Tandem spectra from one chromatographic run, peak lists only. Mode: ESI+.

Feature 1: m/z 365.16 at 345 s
157.1013 = 28
213.1277 = 31
255.1383 = 37
257.1539 = 27
259.1327 = 29
273.1486 = 33
283.1330 = 39
301.1432 = 75
319.1548 = 59
329.1385 = 55
329.1752 = 27
347.1496 = 76
347.1870 = 26
365.1601 = 100

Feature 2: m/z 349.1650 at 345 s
197.1326 = 29
229.1221 = 27
239.1434 = 27
243.1378 = 36
257.1534 = 41
267.1743 = 43
285.1487 = 64
285.1848 = 35
303.1227 = 30
303.1593 = 54
313.1433 = 41
313.1801 = 27
331.1546 = 67
349.1656 = 100

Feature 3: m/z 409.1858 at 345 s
171.1174 = 36
271.1328 = 34
285.1487 = 47
299.1278 = 46
299.1640 = 56
327.1591 = 83
331.1542 = 36
345.1335 = 44
345.1705 = 100
355.1546 = 35
363.1422 = 36
373.1667 = 74
391.1291 = 61
391.1815 = 81

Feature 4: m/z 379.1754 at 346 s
255.1383 = 34
269.1536 = 41
273.1485 = 28
287.1277 = 27
287.1634 = 33
297.1481 = 54
301.1429 = 32
315.1224 = 29
315.1588 = 81
333.1702 = 37
343.1547 = 55
361.1274 = 36
361.1658 = 83
379.1761 = 100

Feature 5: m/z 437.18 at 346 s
107.0857 = 52
253.1237 = 47
281.1538 = 49
299.1276 = 44
309.1483 = 56
313.1429 = 51
327.1599 = 62
355.1542 = 91
359.1517 = 44
373.1651 = 87
391.1763 = 43
401.1549 = 69
401.1972 = 45
419.1701 = 100

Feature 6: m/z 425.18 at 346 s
83.0493 = 43
163.0758 = 44
255.1382 = 48
283.1327 = 50
301.1435 = 55
315.1594 = 58
325.1434 = 45
343.1541 = 94
361.1656 = 100
365.1616 = 44
371.1494 = 53
389.1592 = 95
407.1725 = 94
425.1829 = 87

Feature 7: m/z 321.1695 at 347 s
109.0650 = 9
119.0857 = 17
121.0649 = 18
157.1014 = 9
159.1171 = 9
171.1173 = 10
173.0967 = 9
229.1226 = 10
257.1535 = 17
275.1643 = 15
285.1483 = 10
303.1228 = 9
303.1590 = 19
321.1701 = 100

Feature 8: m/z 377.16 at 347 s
225.1276 = 13
239.1433 = 12
267.1378 = 17
271.1335 = 15
285.1488 = 17
295.1323 = 14
313.1430 = 28
313.1797 = 16
317.1390 = 12
331.1543 = 31
341.1385 = 19
359.1490 = 37
359.1873 = 15
377.1589 = 100

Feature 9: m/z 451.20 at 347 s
107.0857 = 52
237.1285 = 53
269.1570 = 68
309.1483 = 62
327.1600 = 69
341.1754 = 54
351.1607 = 67
369.1700 = 100
387.1432 = 58
387.1855 = 75
397.1633 = 59
415.1781 = 80
433.1919 = 93
447.3477 = 65

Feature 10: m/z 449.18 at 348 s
133.1011 = 12
159.0806 = 11
159.1173 = 12
173.0963 = 11
295.1707 = 12
311.1639 = 12
339.1599 = 15
367.1520 = 17
385.1617 = 21
403.1786 = 12
413.1539 = 24
431.1699 = 31
447.3468 = 17
449.1836 = 100

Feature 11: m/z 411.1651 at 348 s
173.0965 = 43
241.1224 = 51
287.1276 = 50
301.1431 = 64
329.1412 = 49
329.1719 = 53
333.1328 = 45
347.1497 = 100
351.1437 = 43
357.1702 = 42
375.1395 = 58
375.1841 = 47
393.1515 = 90
411.1609 = 61

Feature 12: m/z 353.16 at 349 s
159.1172 = 37
201.1280 = 33
227.1440 = 29
229.1225 = 44
243.1382 = 53
247.1331 = 35
261.1489 = 34
271.1330 = 59
275.1281 = 37
289.1437 = 100
307.1539 = 48
317.1384 = 68
335.1493 = 93
353.1592 = 68

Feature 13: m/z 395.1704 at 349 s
157.1013 = 36
225.1284 = 35
229.1229 = 39
243.1387 = 47
271.1330 = 44
285.1485 = 55
303.1587 = 53
313.1435 = 62
317.1387 = 39
331.1544 = 87
349.1655 = 53
359.1493 = 77
377.1605 = 99
395.1700 = 100

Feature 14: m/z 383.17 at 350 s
159.1171 = 37
231.1024 = 38
231.1390 = 42
255.1380 = 42
259.1326 = 47
273.1485 = 53
283.1346 = 40
291.1595 = 44
301.1432 = 85
305.1378 = 41
319.1541 = 100
329.1382 = 42
347.1492 = 75
365.1599 = 94

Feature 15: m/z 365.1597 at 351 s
241.1222 = 30
255.1383 = 38
259.1334 = 25
273.1489 = 36
283.1328 = 36
283.1688 = 25
287.1278 = 27
301.1432 = 72
319.1545 = 57
329.1383 = 46
329.1752 = 31
347.1494 = 74
347.1869 = 34
365.1594 = 100

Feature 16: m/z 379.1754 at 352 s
241.1227 = 21
255.1381 = 22
269.1534 = 25
287.1640 = 24
297.1482 = 35
301.1431 = 23
315.1227 = 20
315.1590 = 56
333.1331 = 21
333.1704 = 29
343.1549 = 37
361.1275 = 24
361.1655 = 57
379.1748 = 100

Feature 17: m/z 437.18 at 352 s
161.0959 = 22
229.1224 = 20
281.1536 = 24
309.1486 = 20
313.1432 = 26
327.1594 = 36
355.1542 = 32
355.1931 = 24
359.1499 = 22
373.1651 = 40
391.1792 = 24
401.1558 = 39
419.1687 = 48
437.1848 = 100

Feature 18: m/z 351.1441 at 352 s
157.1016 = 19
159.1169 = 20
241.1228 = 24
245.1174 = 20
259.1330 = 28
269.1529 = 21
287.1277 = 36
287.1640 = 36
305.1381 = 44
315.1219 = 24
315.1592 = 30
333.1331 = 37
333.1702 = 35
351.1429 = 100

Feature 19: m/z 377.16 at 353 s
215.1071 = 10
225.1284 = 11
267.1381 = 11
271.1324 = 15
285.1483 = 15
295.1327 = 11
313.1430 = 28
313.1793 = 12
331.1542 = 25
341.1386 = 18
341.1757 = 11
359.1493 = 36
359.1874 = 12
377.1585 = 100

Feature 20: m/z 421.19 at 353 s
107.0859 = 17
109.0648 = 19
157.1008 = 18
241.1229 = 17
269.1548 = 17
297.1479 = 19
311.1641 = 22
329.1755 = 21
339.1592 = 33
357.1703 = 37
375.1823 = 23
385.1643 = 35
403.1790 = 43
421.1869 = 100

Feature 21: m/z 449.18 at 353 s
119.0857 = 14
135.0805 = 13
145.1011 = 13
161.0966 = 12
173.0965 = 13
279.1369 = 13
367.1525 = 13
367.1926 = 13
385.1660 = 17
403.1762 = 15
413.1529 = 15
431.1638 = 22
447.3484 = 15
449.1812 = 100

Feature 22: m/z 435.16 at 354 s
133.1010 = 13
225.1280 = 11
241.1229 = 11
283.1315 = 10
325.1413 = 12
343.1519 = 11
353.1731 = 15
371.1455 = 13
371.1870 = 16
389.1555 = 16
399.1837 = 18
417.1407 = 17
417.1988 = 25
435.1590 = 100

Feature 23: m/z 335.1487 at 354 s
157.1015 = 18
171.1169 = 18
197.1326 = 16
215.1077 = 16
229.1222 = 27
243.1383 = 35
271.1329 = 43
271.1692 = 24
289.1438 = 42
299.1277 = 20
299.1639 = 20
317.1385 = 54
317.1753 = 27
335.1481 = 100

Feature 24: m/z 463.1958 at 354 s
107.0858 = 78
119.0857 = 100
123.0806 = 71
157.1012 = 71
173.0961 = 76
297.1478 = 59
353.1732 = 67
381.1708 = 71
385.1646 = 63
399.1819 = 76
427.1722 = 64
445.1401 = 61
445.1888 = 90
447.3458 = 95

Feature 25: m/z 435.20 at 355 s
107.0854 = 60
325.1781 = 57
329.1385 = 50
339.1601 = 50
343.1555 = 49
353.1372 = 49
353.1756 = 76
371.1437 = 64
371.1894 = 74
381.1703 = 53
389.1598 = 52
399.1863 = 66
417.1534 = 100
417.2027 = 98

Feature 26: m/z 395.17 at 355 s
215.1072 = 29
229.1221 = 30
257.1178 = 30
271.1328 = 49
285.1484 = 55
289.1433 = 30
303.1589 = 37
313.1429 = 70
317.1384 = 41
331.1544 = 87
349.1656 = 48
359.1497 = 67
377.1602 = 77
395.1725 = 100

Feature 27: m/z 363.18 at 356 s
229.1224 = 27
239.1432 = 27
257.1536 = 27
271.1328 = 32
271.1676 = 33
281.1534 = 29
299.1280 = 37
299.1638 = 63
317.1384 = 41
317.1754 = 46
327.1594 = 50
345.1325 = 43
345.1705 = 87
363.1814 = 100

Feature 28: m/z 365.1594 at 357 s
171.1169 = 28
241.1222 = 29
255.1378 = 38
259.1331 = 33
273.1483 = 39
283.1328 = 37
287.1275 = 28
301.1431 = 65
319.1537 = 53
329.1380 = 42
329.1749 = 33
347.1493 = 77
347.1862 = 32
365.1590 = 100

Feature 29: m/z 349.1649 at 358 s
157.1015 = 26
171.1168 = 26
225.1278 = 22
229.1222 = 23
243.1378 = 28
257.1532 = 41
267.1384 = 24
271.1332 = 24
285.1485 = 60
303.1221 = 24
303.1591 = 58
313.1429 = 43
331.1541 = 65
349.1649 = 100

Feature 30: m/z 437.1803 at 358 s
89.0597 = 24
107.0859 = 22
119.0859 = 23
145.1011 = 23
313.1435 = 26
327.1586 = 31
355.1543 = 41
359.1495 = 21
373.1646 = 41
383.1441 = 21
391.1733 = 28
401.1567 = 47
419.1686 = 47
437.1842 = 100

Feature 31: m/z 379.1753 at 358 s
157.1008 = 27
227.1425 = 28
241.1225 = 29
255.1386 = 30
269.1532 = 42
273.1485 = 27
287.1639 = 32
297.1480 = 51
315.1588 = 73
333.1700 = 44
343.1549 = 55
361.1272 = 33
361.1659 = 81
379.1754 = 100

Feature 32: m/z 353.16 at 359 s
187.1122 = 35
201.1275 = 39
229.1228 = 49
243.1379 = 53
247.1328 = 44
261.1484 = 42
271.1331 = 57
275.1282 = 41
289.1433 = 89
307.1527 = 55
317.1385 = 64
317.1749 = 37
335.1487 = 100
353.1579 = 73

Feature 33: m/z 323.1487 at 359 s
159.1171 = 38
171.1172 = 38
203.1067 = 38
213.1273 = 37
217.1225 = 41
231.1383 = 65
259.1332 = 79
259.1690 = 39
277.1434 = 70
287.1277 = 48
287.1636 = 40
305.1380 = 100
305.1744 = 44
323.1483 = 96

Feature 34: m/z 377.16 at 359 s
225.1277 = 9
253.1224 = 9
267.1379 = 11
271.1330 = 11
285.1483 = 16
295.1320 = 9
313.1429 = 23
313.1799 = 12
331.1541 = 20
341.1387 = 12
341.1759 = 10
359.1492 = 29
359.1871 = 13
377.1587 = 100

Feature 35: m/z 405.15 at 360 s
107.0855 = 9
281.1537 = 10
295.1324 = 9
299.1641 = 9
323.1641 = 14
327.1595 = 10
341.1379 = 10
341.1751 = 19
359.1490 = 14
359.1860 = 15
369.1705 = 17
387.1371 = 20
387.1859 = 20
405.1525 = 100

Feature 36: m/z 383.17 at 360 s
159.1172 = 47
189.0905 = 47
213.1280 = 46
231.1384 = 51
255.1381 = 51
259.1335 = 58
273.1485 = 85
301.1428 = 95
305.1361 = 57
319.1541 = 100
329.1382 = 49
337.1645 = 60
347.1493 = 98
365.1595 = 91

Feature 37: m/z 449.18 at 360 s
119.0857 = 12
133.1014 = 13
157.1016 = 13
227.1070 = 11
325.1436 = 12
367.1494 = 14
367.1931 = 14
385.1634 = 19
403.1739 = 15
413.1570 = 12
413.1977 = 12
431.1667 = 32
447.3485 = 14
449.1823 = 100

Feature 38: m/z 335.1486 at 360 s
159.1169 = 17
171.1169 = 19
225.1283 = 18
229.1223 = 24
243.1379 = 36
271.1330 = 38
271.1689 = 31
289.1435 = 37
289.1794 = 19
299.1277 = 19
299.1638 = 20
317.1385 = 49
317.1752 = 34
335.1480 = 100

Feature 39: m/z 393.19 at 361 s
241.1228 = 51
255.1371 = 43
269.1535 = 41
283.1328 = 48
301.1436 = 52
311.1637 = 50
329.1386 = 85
329.1749 = 73
347.1496 = 53
357.1330 = 45
357.1708 = 59
375.1437 = 100
375.1827 = 66
393.1925 = 87

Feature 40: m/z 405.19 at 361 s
183.1163 = 21
253.1227 = 22
295.1341 = 20
295.1694 = 22
299.1640 = 21
323.1643 = 29
341.1381 = 20
341.1759 = 49
359.1485 = 30
359.1833 = 25
369.1707 = 37
387.1353 = 42
387.1865 = 48
405.1926 = 100

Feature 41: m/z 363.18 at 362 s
173.0966 = 22
229.1223 = 24
257.1530 = 30
271.1343 = 30
271.1680 = 33
281.1533 = 22
299.1276 = 36
299.1638 = 72
317.1381 = 38
317.1750 = 42
327.1592 = 47
345.1324 = 43
345.1705 = 65
363.1809 = 100

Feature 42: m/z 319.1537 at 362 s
123.0440 = 33
145.1013 = 17
171.1165 = 22
185.1326 = 17
199.1123 = 15
213.1274 = 23
227.1427 = 28
231.1383 = 18
255.1383 = 39
259.1331 = 23
273.1487 = 41
283.1328 = 17
301.1435 = 48
319.1540 = 100

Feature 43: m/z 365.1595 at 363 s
213.1271 = 20
241.1223 = 21
255.1375 = 30
259.1326 = 22
273.1486 = 32
283.1325 = 28
287.1275 = 21
301.1430 = 58
301.1794 = 22
319.1541 = 41
329.1381 = 32
347.1495 = 61
347.1860 = 21
365.1582 = 100

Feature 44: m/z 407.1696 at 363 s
255.1380 = 15
269.1538 = 13
283.1328 = 12
297.1482 = 16
315.1589 = 15
325.1434 = 17
325.1800 = 13
343.1545 = 26
343.1914 = 15
361.1653 = 19
371.1483 = 17
389.1548 = 29
389.1982 = 13
407.1689 = 100

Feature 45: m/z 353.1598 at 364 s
159.1168 = 37
187.1118 = 32
229.1220 = 46
243.1379 = 56
247.1330 = 35
261.1489 = 40
271.1328 = 63
275.1275 = 39
289.1433 = 100
307.1535 = 55
317.1385 = 66
317.1747 = 38
335.1483 = 100
353.1585 = 99

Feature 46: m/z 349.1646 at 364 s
157.1015 = 24
187.1114 = 21
225.1282 = 20
229.1224 = 24
239.1430 = 20
243.1376 = 30
257.1538 = 36
267.1377 = 19
285.1485 = 58
289.1441 = 19
303.1591 = 52
313.1432 = 36
331.1542 = 70
349.1651 = 100

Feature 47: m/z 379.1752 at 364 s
241.1226 = 27
255.1380 = 36
269.1533 = 52
273.1478 = 27
287.1638 = 36
297.1481 = 43
301.1429 = 25
315.1588 = 67
333.1326 = 25
333.1702 = 43
343.1543 = 49
361.1264 = 25
361.1653 = 93
379.1753 = 100

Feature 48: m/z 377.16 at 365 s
243.1375 = 11
253.1223 = 11
267.1379 = 13
271.1329 = 16
285.1485 = 20
295.1328 = 12
313.1431 = 31
313.1798 = 15
331.1542 = 24
341.1386 = 19
341.1760 = 16
359.1495 = 33
359.1866 = 20
377.1581 = 100

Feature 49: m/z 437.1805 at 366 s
133.1014 = 17
159.0807 = 17
225.1278 = 17
299.1279 = 18
309.1483 = 20
327.1585 = 17
341.1384 = 19
345.1710 = 16
355.1546 = 24
355.1912 = 24
373.1638 = 37
401.1529 = 28
419.1700 = 35
437.1839 = 100

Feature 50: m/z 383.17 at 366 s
159.1171 = 38
187.1118 = 38
203.1065 = 36
213.1274 = 38
231.1378 = 58
255.1378 = 43
259.1327 = 63
273.1488 = 73
301.1430 = 100
305.1381 = 53
319.1544 = 98
329.1371 = 38
347.1492 = 82
365.1605 = 85

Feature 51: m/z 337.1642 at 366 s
145.1011 = 31
185.1327 = 38
213.1277 = 33
217.1228 = 33
227.1432 = 33
231.1382 = 48
245.1539 = 59
255.1385 = 47
259.1334 = 35
273.1487 = 85
291.1589 = 56
301.1428 = 61
319.1543 = 100
337.1647 = 93

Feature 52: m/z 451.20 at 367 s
109.0649 = 59
119.0856 = 60
161.0965 = 54
185.0964 = 63
267.1377 = 54
327.1583 = 64
341.1761 = 78
351.1600 = 71
369.1707 = 100
387.1823 = 100
415.1721 = 76
433.1451 = 58
433.1910 = 87
447.3466 = 64

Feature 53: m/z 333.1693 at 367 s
123.0439 = 23
157.1015 = 21
213.1273 = 19
227.1438 = 22
241.1231 = 18
241.1571 = 19
269.1172 = 18
269.1533 = 35
287.1278 = 26
287.1642 = 49
297.1484 = 20
315.1222 = 23
315.1589 = 55
333.1697 = 100

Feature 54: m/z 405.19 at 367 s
281.1532 = 19
295.1382 = 18
295.1631 = 19
299.1645 = 19
313.1429 = 24
323.1645 = 23
341.1378 = 26
341.1759 = 45
359.1455 = 25
359.1876 = 27
369.1705 = 27
387.1358 = 33
387.1854 = 49
405.1919 = 100

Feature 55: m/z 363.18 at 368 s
171.1168 = 31
217.1220 = 29
239.1434 = 27
257.1534 = 33
271.1687 = 30
299.1276 = 30
299.1638 = 55
303.1591 = 54
317.1381 = 31
317.1754 = 35
327.1590 = 41
345.1326 = 41
345.1710 = 65
363.1815 = 100

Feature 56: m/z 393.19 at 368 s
241.1224 = 39
255.1376 = 50
283.1324 = 50
301.1431 = 46
311.1270 = 41
311.1636 = 53
329.1380 = 60
329.1746 = 66
347.1482 = 55
357.1327 = 41
357.1700 = 62
375.1435 = 73
375.1811 = 66
393.1921 = 100

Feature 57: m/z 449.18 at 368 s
95.0856 = 14
119.0856 = 12
135.0805 = 12
159.0801 = 13
297.1474 = 13
325.1436 = 14
339.1592 = 13
367.1543 = 12
385.1604 = 19
403.1756 = 13
413.1967 = 14
431.1646 = 32
447.3463 = 13
449.1819 = 100

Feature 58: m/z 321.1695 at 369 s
145.1013 = 26
157.1012 = 24
159.1171 = 23
187.1120 = 26
215.1432 = 24
229.1222 = 24
243.1378 = 30
257.1169 = 24
257.1541 = 40
275.1638 = 48
285.1479 = 31
303.1221 = 31
303.1589 = 65
321.1696 = 100

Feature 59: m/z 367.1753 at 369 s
145.1011 = 36
159.1171 = 40
173.0963 = 38
187.1116 = 36
229.1221 = 41
243.1386 = 64
257.1537 = 51
285.1481 = 81
289.1432 = 40
303.1584 = 100
321.1704 = 72
331.1542 = 77
349.1652 = 95
367.1758 = 69

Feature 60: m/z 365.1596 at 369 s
213.1276 = 26
241.1227 = 29
255.1381 = 37
259.1333 = 31
273.1484 = 34
283.1328 = 39
301.1432 = 72
301.1793 = 36
319.1543 = 54
329.1376 = 45
329.1750 = 30
347.1493 = 64
347.1862 = 31
365.1582 = 100

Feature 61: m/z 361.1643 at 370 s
119.0855 = 7
145.1013 = 8
157.1015 = 8
171.1167 = 8
195.1165 = 8
209.1317 = 10
255.1382 = 13
269.1534 = 13
297.1481 = 22
315.1587 = 23
325.1433 = 13
343.1544 = 36
343.1920 = 9
361.1638 = 100

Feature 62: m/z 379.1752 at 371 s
213.1275 = 22
255.1376 = 36
269.1532 = 43
273.1483 = 28
287.1640 = 36
297.1476 = 46
301.1428 = 27
315.1582 = 69
319.1535 = 23
333.1700 = 55
343.1542 = 51
361.1266 = 24
361.1653 = 75
379.1745 = 100

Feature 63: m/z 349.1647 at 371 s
157.1012 = 18
171.1168 = 25
197.1321 = 19
225.1278 = 20
239.1438 = 22
243.1379 = 32
257.1534 = 33
271.1329 = 22
285.1485 = 53
289.1437 = 18
303.1585 = 44
313.1429 = 30
331.1541 = 60
349.1647 = 100

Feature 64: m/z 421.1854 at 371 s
255.1377 = 15
283.1374 = 15
283.1649 = 15
297.1479 = 20
311.1637 = 22
329.1753 = 15
339.1597 = 27
343.1541 = 18
357.1702 = 40
375.1819 = 18
385.1634 = 24
385.2062 = 15
403.1748 = 42
421.1848 = 100

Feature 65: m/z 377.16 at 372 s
129.0547 = 10
171.1169 = 10
225.1277 = 9
267.1378 = 10
271.1328 = 10
285.1485 = 14
313.1429 = 21
313.1796 = 13
331.1543 = 21
341.1382 = 14
341.1758 = 14
359.1490 = 28
359.1865 = 16
377.1582 = 100

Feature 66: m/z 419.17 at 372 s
119.0856 = 7
145.1012 = 7
267.1373 = 7
295.1687 = 7
327.1583 = 7
337.1433 = 8
355.1538 = 16
355.1885 = 10
373.1653 = 11
383.1447 = 9
383.1906 = 9
401.1531 = 19
401.2060 = 13
419.1677 = 100

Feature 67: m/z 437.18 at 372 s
121.1013 = 17
123.0805 = 16
211.1127 = 17
215.1066 = 16
267.1389 = 16
313.1426 = 16
327.1591 = 22
331.1537 = 15
355.1530 = 23
355.1916 = 16
373.1629 = 26
401.1535 = 23
419.1638 = 35
437.1800 = 100

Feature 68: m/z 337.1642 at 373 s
159.1171 = 31
171.1168 = 39
173.0965 = 29
185.1330 = 33
213.1272 = 35
227.1429 = 34
231.1380 = 52
245.1533 = 51
255.1383 = 41
273.1486 = 88
291.1589 = 60
301.1431 = 60
319.1542 = 100
337.1643 = 96

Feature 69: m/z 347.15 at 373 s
157.1015 = 15
171.1165 = 12
213.1275 = 12
241.1230 = 14
255.1382 = 20
283.1325 = 22
283.1687 = 25
301.1428 = 20
301.1796 = 22
311.1271 = 11
311.1636 = 13
329.1381 = 24
329.1748 = 25
347.1478 = 100

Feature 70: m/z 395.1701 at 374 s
215.1069 = 34
243.1381 = 32
271.1329 = 37
285.1483 = 51
289.1432 = 38
303.1593 = 41
313.1428 = 58
313.1792 = 32
317.1383 = 32
331.1537 = 79
349.1656 = 47
359.1491 = 71
377.1600 = 77
395.1696 = 100

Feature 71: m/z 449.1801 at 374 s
93.0700 = 12
95.0854 = 11
135.0806 = 12
137.0595 = 12
157.1014 = 15
171.1171 = 11
367.1533 = 13
385.1617 = 17
385.2072 = 14
413.2014 = 16
431.1606 = 22
431.2130 = 15
447.3470 = 12
449.1775 = 100

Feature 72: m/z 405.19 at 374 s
281.1530 = 22
295.1685 = 22
299.1633 = 20
313.1790 = 20
323.1640 = 24
341.1383 = 24
341.1755 = 32
351.1603 = 20
359.1472 = 22
359.1866 = 22
369.1705 = 32
387.1336 = 28
387.1837 = 48
405.1915 = 100

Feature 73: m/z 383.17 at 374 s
161.0957 = 47
213.1278 = 42
217.1220 = 52
241.1228 = 51
255.1384 = 46
259.1317 = 63
273.1485 = 75
287.1280 = 44
301.1430 = 81
305.1361 = 48
319.1539 = 95
329.1384 = 48
347.1495 = 88
365.1588 = 100

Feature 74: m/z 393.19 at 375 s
255.1386 = 30
269.1532 = 27
283.1320 = 30
301.1429 = 36
311.1639 = 45
329.1377 = 53
329.1748 = 55
347.1496 = 34
347.1816 = 27
357.1311 = 27
357.1718 = 49
375.1429 = 55
375.1822 = 58
393.1911 = 100

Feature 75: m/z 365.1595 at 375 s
231.1378 = 25
255.1381 = 29
259.1328 = 26
273.1483 = 32
283.1359 = 25
287.1277 = 26
301.1432 = 59
301.1793 = 34
319.1540 = 45
329.1378 = 40
329.1754 = 34
347.1487 = 63
347.1869 = 37
365.1586 = 100

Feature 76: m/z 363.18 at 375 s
171.1172 = 22
257.1534 = 29
271.1691 = 45
281.1534 = 29
285.1482 = 24
289.1794 = 31
299.1277 = 25
299.1640 = 65
317.1380 = 26
317.1748 = 56
327.1589 = 41
345.1327 = 30
345.1707 = 74
363.1805 = 100

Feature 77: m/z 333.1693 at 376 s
123.0442 = 24
171.1167 = 23
213.1277 = 21
227.1430 = 19
241.1225 = 24
241.1581 = 22
269.1537 = 38
273.1490 = 20
287.1282 = 25
287.1642 = 41
297.1481 = 24
315.1219 = 29
315.1588 = 67
333.1696 = 100

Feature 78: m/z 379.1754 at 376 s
185.1328 = 21
213.1278 = 24
255.1376 = 29
269.1536 = 34
273.1486 = 34
287.1278 = 21
287.1639 = 31
297.1478 = 41
301.1436 = 24
315.1588 = 60
333.1705 = 41
343.1547 = 45
361.1652 = 82
379.1750 = 100

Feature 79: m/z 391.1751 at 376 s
149.0235 = 55
157.1011 = 12
243.1375 = 12
267.1378 = 14
281.1536 = 13
299.1635 = 19
309.1479 = 14
313.1431 = 15
327.1592 = 32
345.1709 = 24
355.1548 = 19
355.1893 = 13
373.1654 = 38
391.1748 = 100

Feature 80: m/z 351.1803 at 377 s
171.1169 = 34
245.1538 = 35
259.1328 = 35
259.1693 = 37
269.1535 = 41
273.1487 = 33
287.1277 = 40
287.1640 = 77
305.1379 = 45
305.1747 = 60
315.1588 = 59
333.1326 = 39
333.1699 = 100
351.1805 = 86

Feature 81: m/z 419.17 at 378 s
105.0697 = 6
157.1009 = 7
161.0964 = 7
187.1115 = 6
309.1472 = 8
327.1582 = 8
337.1798 = 8
355.1543 = 15
355.1916 = 12
373.1624 = 11
383.1905 = 10
401.1526 = 18
401.2051 = 14
419.1671 = 100

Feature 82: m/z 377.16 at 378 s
171.1169 = 15
211.1129 = 10
225.1282 = 10
267.1378 = 16
285.1485 = 18
295.1325 = 14
313.1429 = 26
313.1796 = 20
331.1542 = 23
341.1386 = 19
341.1760 = 13
359.1489 = 37
359.1873 = 17
377.1584 = 100

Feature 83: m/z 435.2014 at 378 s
107.0857 = 46
145.1015 = 51
183.1171 = 36
211.1117 = 41
325.1795 = 40
353.1754 = 68
357.1693 = 36
371.1425 = 45
371.1879 = 84
389.1588 = 37
399.1816 = 100
403.1383 = 37
417.1535 = 72
417.2001 = 76

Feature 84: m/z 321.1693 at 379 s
145.1012 = 28
159.1169 = 33
171.1171 = 33
173.0962 = 29
173.1326 = 32
201.1276 = 28
215.1072 = 33
215.1426 = 33
257.1537 = 62
275.1643 = 48
285.1484 = 51
303.1223 = 35
303.1586 = 94
321.1698 = 100

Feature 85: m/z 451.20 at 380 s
81.0702 = 25
95.0492 = 21
107.0856 = 28
123.0806 = 24
133.1013 = 20
225.1286 = 22
341.1751 = 21
369.1703 = 41
387.1806 = 41
405.1926 = 20
415.1716 = 43
433.1823 = 40
447.3468 = 27
451.2044 = 100

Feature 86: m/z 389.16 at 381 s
173.0964 = 7
283.1323 = 7
297.1483 = 7
297.1842 = 7
311.1640 = 6
325.1434 = 7
325.1801 = 8
343.1521 = 10
343.1914 = 8
345.1680 = 7
353.1754 = 9
371.1443 = 15
371.1889 = 12
389.1578 = 100

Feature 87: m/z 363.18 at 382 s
157.1014 = 22
197.1328 = 25
257.1533 = 27
271.1679 = 30
281.1532 = 30
285.1486 = 27
299.1274 = 27
299.1635 = 75
317.1384 = 32
317.1751 = 47
327.1589 = 46
345.1324 = 26
345.1705 = 79
363.1794 = 100

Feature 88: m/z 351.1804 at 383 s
145.1012 = 42
213.1273 = 42
245.1165 = 42
245.1534 = 49
259.1688 = 50
269.1533 = 56
287.1279 = 50
287.1639 = 100
305.1375 = 50
305.1746 = 59
315.1586 = 86
333.1327 = 51
333.1698 = 92
351.1805 = 97

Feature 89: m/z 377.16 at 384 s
225.1281 = 13
239.1427 = 13
267.1375 = 19
271.1328 = 13
285.1485 = 18
295.1321 = 17
313.1429 = 31
313.1795 = 13
331.1537 = 56
341.1384 = 16
341.1759 = 13
359.1488 = 42
359.1867 = 17
377.1584 = 100

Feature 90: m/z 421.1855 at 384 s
171.1169 = 16
241.1223 = 15
269.1534 = 16
283.1691 = 15
311.1645 = 21
315.1586 = 14
329.1737 = 19
339.1591 = 25
343.1548 = 16
357.1702 = 33
375.1823 = 15
385.1646 = 25
403.1743 = 36
421.1909 = 100

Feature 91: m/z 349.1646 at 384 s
157.1012 = 21
171.1170 = 20
201.1279 = 19
225.1277 = 21
229.1225 = 22
243.1375 = 29
257.1536 = 34
267.1381 = 20
285.1486 = 57
303.1591 = 44
313.1429 = 32
331.1542 = 66
331.1913 = 23
349.1645 = 100

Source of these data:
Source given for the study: Pseudonitzschia
Instrument: Q-Exactive
Study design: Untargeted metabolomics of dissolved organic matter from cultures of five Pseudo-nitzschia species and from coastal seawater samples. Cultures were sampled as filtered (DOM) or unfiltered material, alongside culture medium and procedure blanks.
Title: Pseudonitzschia Metabolomes
Repository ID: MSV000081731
